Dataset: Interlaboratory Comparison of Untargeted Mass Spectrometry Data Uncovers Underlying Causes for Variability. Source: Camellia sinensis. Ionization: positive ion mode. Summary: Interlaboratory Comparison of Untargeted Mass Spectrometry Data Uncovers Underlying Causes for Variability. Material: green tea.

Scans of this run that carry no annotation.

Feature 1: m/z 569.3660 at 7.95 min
dominant:
537.319
intermediate:
167.156 / 245.076 / 273.041 / 275.157 / 315.154 / 391.212 / 449.105 / 485.287 / 523.305 / 524.306 / 531.339 / 538.323 / 539.326 / 551.295 / 551.333 / 552.283 / 553.368

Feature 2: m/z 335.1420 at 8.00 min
dominant:
69.070 / 81.069 / 95.086 / 151.111 / 319.227
intermediate:
95.049 / 107.088 / 109.099 / 113.062 / 121.101 / 123.122 / 133.102 / 138.061 / 177.090 / 191.179 / 291.233 / 317.206 / 319.212

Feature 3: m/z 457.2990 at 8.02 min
dominant:
129.055 / 211.134 / 229.143
intermediate:
83.086 / 101.060 / 111.045 / 141.092 / 147.066 / 212.137 / 230.146 / 329.234 / 339.181 / 439.267
minor:
193.124 / 247.153 / 311.222 / 357.191 / 421.259

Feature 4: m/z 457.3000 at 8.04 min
dominant:
129.055 / 211.133 / 229.143
intermediate:
83.086 / 111.045 / 137.062 / 141.096 / 147.066 / 175.112 / 177.057 / 193.122 / 212.133 / 329.234 / 339.185 / 439.269 / 441.265
minor:
165.089 / 245.188

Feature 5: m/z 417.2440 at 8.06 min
dominant:
357.204
intermediate:
151.077 / 177.092 / 275.202 / 297.183 / 358.207
minor:
149.023 / 152.080 / 178.094 / 191.108 / 234.149 / 276.208 / 298.187 / 321.146 / 335.223 / 375.212 / 385.271

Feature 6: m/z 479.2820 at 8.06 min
dominant:
441.297
intermediate:
119.088 / 195.130 / 364.233 / 398.105 / 408.216 / 439.241 / 442.295

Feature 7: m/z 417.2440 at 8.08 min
dominant:
357.203
intermediate:
151.077 / 177.092 / 275.201 / 297.182 / 358.206
minor:
152.079 / 178.095 / 191.108 / 276.204 / 298.185 / 335.222

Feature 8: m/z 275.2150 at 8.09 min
dominant:
177.091 / 191.107
intermediate:
151.076 / 205.122
minor:
149.024 / 178.094

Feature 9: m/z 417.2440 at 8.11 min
dominant:
357.204
intermediate:
151.077 / 177.092 / 275.201 / 297.183 / 358.208
minor:
152.081 / 178.094 / 191.108 / 276.204 / 298.182 / 335.221 / 359.208

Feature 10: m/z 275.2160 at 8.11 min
dominant:
177.092 / 191.107
intermediate:
149.025 / 151.076 / 178.094 / 205.123
minor:
136.054 / 137.059 / 179.103 / 192.110 / 195.936

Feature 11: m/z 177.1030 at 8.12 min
dominant:
98.962
intermediate:
91.054 / 119.049 / 121.067 / 139.987 / 145.062 / 146.073
minor:
117.069 / 119.001 / 133.102 / 137.012 / 137.060 / 147.076 / 149.065 / 162.068 / 163.077

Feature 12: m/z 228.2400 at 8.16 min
dominant:
116.109 / 155.083 / 185.130
intermediate:
71.087 / 88.076 / 100.962 / 132.031 / 155.187 / 156.099 / 157.099 / 159.115 / 169.102 / 171.116 / 174.105 / 187.110 / 190.120 / 210.024 / 213.155

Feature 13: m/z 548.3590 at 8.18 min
dominant:
257.076 / 511.268
intermediate:
85.099 / 137.136 / 145.104 / 160.055 / 181.089 / 257.147 / 257.161 / 283.174 / 485.082 / 509.291 / 509.346 / 517.292 / 520.294 / 533.300 / 533.333 / 535.465

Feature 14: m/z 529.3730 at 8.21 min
dominant:
227.095 / 365.144
intermediate:
137.058 / 138.059 / 181.086 / 189.165 / 227.085 / 277.141 / 325.220 / 362.220 / 377.200 / 410.126 / 488.302 / 491.309 / 497.327 / 512.290 / 513.322 / 514.310

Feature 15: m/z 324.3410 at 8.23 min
dominant:
324.326
minor:
324.376

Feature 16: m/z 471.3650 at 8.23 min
dominant:
351.130
intermediate:
125.101 / 137.059 / 147.115 / 183.104 / 211.136 / 235.166 / 259.092 / 335.294 / 352.141 / 390.200 / 392.161 / 393.138 / 413.292 / 433.175 / 433.301 / 439.257 / 457.328

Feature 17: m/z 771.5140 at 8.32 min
dominant:
184.075

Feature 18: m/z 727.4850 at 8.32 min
dominant:
727.460
minor:
726.407 / 727.342 / 727.544

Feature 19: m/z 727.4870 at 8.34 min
dominant:
727.459
minor:
726.436 / 727.375

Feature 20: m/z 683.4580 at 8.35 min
dominant:
683.434
minor:
682.464 / 683.297 / 683.328 / 683.507

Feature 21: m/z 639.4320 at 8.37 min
dominant:
157.120

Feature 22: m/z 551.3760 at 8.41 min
dominant:
137.061 / 371.163 / 375.215 / 521.288
intermediate:
138.061 / 179.072 / 299.165 / 522.301

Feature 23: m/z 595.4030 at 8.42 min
dominant:
89.058 / 177.114 / 553.292 / 563.341 / 579.469 / 579.495

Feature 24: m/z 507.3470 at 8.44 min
dominant:
424.142 / 426.141
intermediate:
137.059 / 371.161 / 383.120 / 385.110 / 425.149 / 427.140 / 428.138 / 443.160 / 467.278 / 477.306 / 478.306 / 491.322
minor:
257.151 / 343.195 / 386.114 / 475.286

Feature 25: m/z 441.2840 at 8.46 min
dominant:
137.061
intermediate:
71.086 / 121.066 / 135.118 / 151.115 / 179.072 / 263.198 / 287.164 / 325.213 / 341.012 / 343.197 / 401.231 / 403.251 / 422.348 / 423.252
minor:
288.152 / 292.166 / 399.176

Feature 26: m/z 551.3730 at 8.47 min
dominant:
519.315 / 520.311
intermediate:
133.089 / 177.121 / 257.084 / 299.154 / 371.162 / 372.166 / 373.243 / 435.245 / 452.254 / 453.265 / 505.286 / 519.289 / 521.310 / 534.317 / 535.464 / 536.333

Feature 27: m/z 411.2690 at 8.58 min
dominant:
371.162
intermediate:
372.169
minor:
373.158

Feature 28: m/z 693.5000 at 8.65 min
dominant:
371.162
intermediate:
345.235

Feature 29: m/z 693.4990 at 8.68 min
dominant:
371.162
intermediate:
201.120 / 241.121 / 309.213 / 325.257 / 345.240 / 369.174 / 400.714 / 405.239 / 469.300 / 475.256 / 491.305 / 506.305 / 523.198 / 597.482 / 625.359 / 663.377 / 678.380

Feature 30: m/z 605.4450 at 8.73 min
dominant:
133.088 / 140.907 / 287.200 / 371.162 / 379.279 / 380.279 / 380.298 / 387.134 / 393.193 / 467.374 / 482.208 / 551.452 / 586.330 / 589.435
intermediate:
205.188 / 331.179 / 452.266 / 508.303

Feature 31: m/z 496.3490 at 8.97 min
dominant:
371.166 / 372.165
intermediate:
83.086 / 109.101 / 133.092 / 144.079 / 153.095 / 155.145 / 179.063 / 181.057 / 205.121 / 232.203 / 233.156 / 371.181 / 455.298 / 467.309 / 479.335 / 480.326

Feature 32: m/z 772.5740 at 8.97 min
dominant:
184.074 / 754.537 / 755.542
intermediate:
756.542
minor:
185.076 / 355.068 / 371.102

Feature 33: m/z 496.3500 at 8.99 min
dominant:
371.163
intermediate:
107.968 / 109.100 / 129.055 / 133.085 / 137.059 / 345.226 / 372.166 / 467.281 / 479.337

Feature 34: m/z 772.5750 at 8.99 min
dominant:
184.074 / 754.538
intermediate:
755.542
minor:
355.067 / 371.101 / 756.540

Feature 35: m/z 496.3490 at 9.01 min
dominant:
371.163 / 467.283
intermediate:
97.105 / 133.087 / 136.133 / 137.061 / 187.105 / 201.133 / 216.142 / 357.150 / 372.169 / 413.223 / 437.207 / 453.292 / 455.251 / 455.312 / 463.223 / 481.322

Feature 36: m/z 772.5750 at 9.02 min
dominant:
184.074 / 754.540
intermediate:
755.545 / 756.545
minor:
355.072 / 371.099 / 772.567

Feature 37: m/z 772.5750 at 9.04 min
dominant:
184.074 / 754.538 / 755.541
intermediate:
756.552
minor:
185.075 / 355.071 / 371.100 / 756.521

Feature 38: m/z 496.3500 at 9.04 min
dominant:
371.158
intermediate:
123.117 / 133.086 / 141.166 / 257.142 / 345.202 / 357.147 / 372.167 / 435.320 / 455.229 / 455.308 / 456.343 / 457.321 / 458.321 / 459.293 / 478.341 / 479.455 / 482.384

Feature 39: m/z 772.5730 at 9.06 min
dominant:
184.074 / 754.536
intermediate:
755.543 / 756.540
minor:
185.078 / 355.071 / 371.107

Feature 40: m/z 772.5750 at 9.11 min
dominant:
184.074 / 754.539
intermediate:
371.102 / 755.541 / 756.541
minor:
185.077 / 281.051 / 355.071 / 429.086

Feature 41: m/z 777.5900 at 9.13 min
dominant:
355.068 / 371.103 / 372.101
intermediate:
184.074 / 223.062 / 281.053 / 282.049 / 297.081 / 356.072 / 357.070 / 373.100 / 429.095 / 430.086 / 431.090 / 445.118 / 446.118 / 447.117 / 505.107

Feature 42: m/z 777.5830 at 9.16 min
dominant:
355.068 / 371.101 / 372.102
intermediate:
184.075 / 223.063 / 224.068 / 281.053 / 282.051 / 356.069 / 357.071 / 373.099 / 429.087 / 430.087 / 432.084 / 445.122 / 447.117 / 504.104 / 721.479

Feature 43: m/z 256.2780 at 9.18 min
dominant:
88.075 / 102.091
intermediate:
74.059 / 95.086 / 107.086 / 116.107 / 144.139 / 200.200

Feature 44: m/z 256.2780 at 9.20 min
dominant:
88.077 / 102.093
intermediate:
62.061 / 82.026 / 83.087 / 105.911 / 116.108 / 121.103 / 133.101 / 147.117 / 149.095 / 172.173 / 175.090 / 186.184 / 203.850 / 204.134 / 240.263 / 240.276

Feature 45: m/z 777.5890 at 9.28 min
dominant:
355.070 / 371.103 / 372.100
intermediate:
184.075 / 221.078 / 223.064 / 281.051 / 282.050 / 297.081 / 356.070 / 373.100 / 429.090 / 430.091 / 431.081 / 445.119 / 446.121 / 504.107 / 721.479

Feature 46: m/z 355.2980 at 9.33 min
dominant:
83.091 / 109.103 / 324.988 / 336.327 / 341.017
intermediate:
103.077 / 256.260 / 268.136 / 296.289 / 315.209 / 316.001 / 317.225 / 324.321 / 341.216

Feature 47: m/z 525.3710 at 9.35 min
dominant:
385.177
intermediate:
133.083 / 283.268 / 359.201 / 401.149 / 483.349 / 487.292

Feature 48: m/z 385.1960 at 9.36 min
dominant:
324.327
intermediate:
69.069 / 93.069 / 105.036 / 105.074 / 109.101 / 129.061 / 137.057 / 177.167 / 204.130 / 248.244 / 267.129 / 343.127 / 345.235 / 348.326 / 368.389 / 369.204 / 369.316

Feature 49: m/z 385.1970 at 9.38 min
dominant:
105.071 / 129.051 / 172.114 / 324.327 / 325.336 / 343.141 / 368.390
intermediate:
123.117 / 129.074 / 135.121 / 157.136 / 201.115 / 249.190 / 264.162 / 285.237 / 352.657 / 366.346 / 368.331

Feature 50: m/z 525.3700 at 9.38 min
dominant:
385.180
intermediate:
357.144 / 401.151 / 487.236

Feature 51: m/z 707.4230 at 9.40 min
dominant:
707.398
minor:
706.512 / 707.488

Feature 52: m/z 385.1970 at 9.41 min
dominant:
98.065 / 105.071 / 201.167 / 247.244 / 324.324 / 367.277
intermediate:
119.080 / 159.121 / 241.171 / 292.202 / 297.274 / 302.077 / 343.136 / 343.297 / 347.327 / 366.331 / 368.379 / 371.280

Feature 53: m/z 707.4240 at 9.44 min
dominant:
385.179

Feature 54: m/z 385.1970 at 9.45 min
dominant:
105.070 / 324.333
intermediate:
91.055 / 106.069 / 110.106 / 111.046 / 120.072 / 137.135 / 149.023 / 247.242 / 325.322 / 343.123 / 345.274 / 348.277 / 366.334 / 367.339 / 368.385 / 371.294

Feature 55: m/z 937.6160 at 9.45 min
dominant:
937.584

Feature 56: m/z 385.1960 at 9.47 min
dominant:
105.073 / 324.335
intermediate:
53.903 / 109.102 / 149.028 / 162.894 / 163.866 / 167.034 / 298.283 / 317.685 / 325.326 / 342.675 / 343.127 / 352.157 / 366.333 / 367.259 / 368.391 / 371.303

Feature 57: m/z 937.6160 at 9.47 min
dominant:
937.585
minor:
937.740

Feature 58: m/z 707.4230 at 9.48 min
dominant:
385.183

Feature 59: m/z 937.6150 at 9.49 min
dominant:
937.584
minor:
937.686

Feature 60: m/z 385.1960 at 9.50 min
dominant:
105.072 / 129.053 / 324.324 / 344.132 / 367.334 / 368.386
intermediate:
110.104 / 111.116 / 246.154 / 247.242 / 283.261 / 284.165 / 310.140 / 343.128 / 366.332 / 367.301 / 368.289

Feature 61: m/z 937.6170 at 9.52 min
dominant:
681.342

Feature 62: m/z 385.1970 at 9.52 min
dominant:
163.147 / 324.314 / 324.335
intermediate:
103.073 / 105.066 / 105.075 / 109.099 / 115.035 / 120.067 / 126.094 / 149.027 / 189.087 / 343.013 / 343.208

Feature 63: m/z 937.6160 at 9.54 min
dominant:
937.585
minor:
937.681

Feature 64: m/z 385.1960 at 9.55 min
dominant:
105.072 / 247.237 / 324.325 / 367.341
intermediate:
81.070 / 83.086 / 100.107 / 107.968 / 163.148 / 283.258 / 306.223 / 325.332 / 326.324 / 328.168 / 343.125 / 345.126 / 368.333 / 371.302

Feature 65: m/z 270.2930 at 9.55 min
dominant:
158.155
intermediate:
71.087 / 159.158

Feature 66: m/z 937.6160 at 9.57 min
dominant:
937.586
minor:
937.482 / 937.676 / 937.727

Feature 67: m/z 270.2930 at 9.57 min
dominant:
158.155
intermediate:
71.086
minor:
159.157

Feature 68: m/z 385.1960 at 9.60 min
dominant:
105.071 / 109.103 / 247.237 / 324.325
intermediate:
91.857 / 105.062 / 107.088 / 149.022 / 153.059 / 159.118 / 176.987 / 184.145 / 300.060 / 343.214 / 347.264 / 368.382

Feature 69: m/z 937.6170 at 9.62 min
dominant:
937.586
minor:
937.499 / 937.679

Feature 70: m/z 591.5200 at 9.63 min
dominant:
313.273 / 335.258
intermediate:
243.210 / 261.221 / 262.225 / 314.276 / 336.261 / 573.489 / 574.492
minor:
95.086 / 109.101 / 149.136 / 173.136 / 317.248

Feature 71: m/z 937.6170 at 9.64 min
dominant:
937.585
minor:
937.484 / 937.676

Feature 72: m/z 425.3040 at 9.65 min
dominant:
385.177
intermediate:
365.193 / 386.181
minor:
281.135 / 315.120 / 366.197 / 387.178

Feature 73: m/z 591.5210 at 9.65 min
dominant:
313.274 / 335.258
intermediate:
261.220 / 314.277 / 317.246 / 336.261 / 573.487 / 574.491
minor:
243.212 / 262.224 / 575.491

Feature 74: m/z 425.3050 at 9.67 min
dominant:
385.178
intermediate:
365.193 / 386.182
minor:
301.140 / 366.198
